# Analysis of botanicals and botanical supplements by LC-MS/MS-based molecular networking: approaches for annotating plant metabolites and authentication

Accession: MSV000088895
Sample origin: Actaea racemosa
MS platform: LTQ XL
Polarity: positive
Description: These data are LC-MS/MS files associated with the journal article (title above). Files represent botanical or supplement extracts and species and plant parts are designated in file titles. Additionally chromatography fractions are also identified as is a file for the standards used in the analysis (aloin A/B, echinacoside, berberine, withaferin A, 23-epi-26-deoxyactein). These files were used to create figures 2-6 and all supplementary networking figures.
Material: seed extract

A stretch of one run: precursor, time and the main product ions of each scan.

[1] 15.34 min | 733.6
strong (>30%): 715.6 675.5 673.6
medium (5-30%): 697.5 689.7 671.7 661.4 655.5 601.7 267.3
weak (<5%): 676.6 615.6 597.4 493.5

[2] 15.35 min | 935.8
strong (>30%): 891.8 849.8
medium (5-30%): 919.0 917.7 874.8
weak (<5%): 873.8 343.2

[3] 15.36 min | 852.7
strong (>30%): 834.6 774.6
medium (5-30%): 816.7 808.8 792.7 790.6 756.7 730.7 720.6 702.6 530.6
weak (<5%): 748.7 712.6 452.5

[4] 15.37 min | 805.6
strong (>30%): 787.6 761.6 701.7
medium (5-30%): 745.5 743.7 719.6 587.5 569.5
weak (<5%): 727.7 683.6 643.7 641.6 625.5 527.5

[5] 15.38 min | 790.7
strong (>30%): 772.7 730.7 712.6 433.6 262.3
medium (5-30%): 772.0 754.6 694.7 656.6 529.4 469.6 451.5 415.5 244.1

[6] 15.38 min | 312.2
strong (>30%): 303.9 302.7 298.7 297.7 262.0 157.0 130.0
medium (5-30%): 297.0 291.0 283.9 275.8 257.3 255.9 244.1

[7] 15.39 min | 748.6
strong (>30%): 730.5 704.6 688.6
medium (5-30%): 712.7 686.6 644.8 616.6 469.3 451.5
weak (<5%): 694.7 670.6 644.1 262.2

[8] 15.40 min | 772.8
strong (>30%): 754.5 728.7 712.7 694.8 511.4 493.6 451.5 433.4 427.5 262.2
medium (5-30%): 755.3 475.7 415.6 244.2

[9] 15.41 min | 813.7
strong (>30%): 795.7 753.7 744.7 684.6
medium (5-30%): 777.6 769.7 752.8 743.7 735.6 717.6 683.6 651.5 267.2
weak (<5%): 663.6

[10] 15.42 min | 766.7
strong (>30%): 748.6
medium (5-30%): 730.6 722.6 704.7 688.6 670.7 634.6 626.8 616.7
weak (<5%): 644.6

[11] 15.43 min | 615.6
strong (>30%): 597.5 483.4 465.5 447.4 367.3 349.4
medium (5-30%): 579.5 543.5 429.5 419.6 411.4 393.4 375.3 331.4

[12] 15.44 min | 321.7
strong (>30%): 312.2 307.4 303.2 299.5 285.3 262.2 243.8
medium (5-30%): 304.2 298.5 291.4 286.3 265.4 263.3 245.1
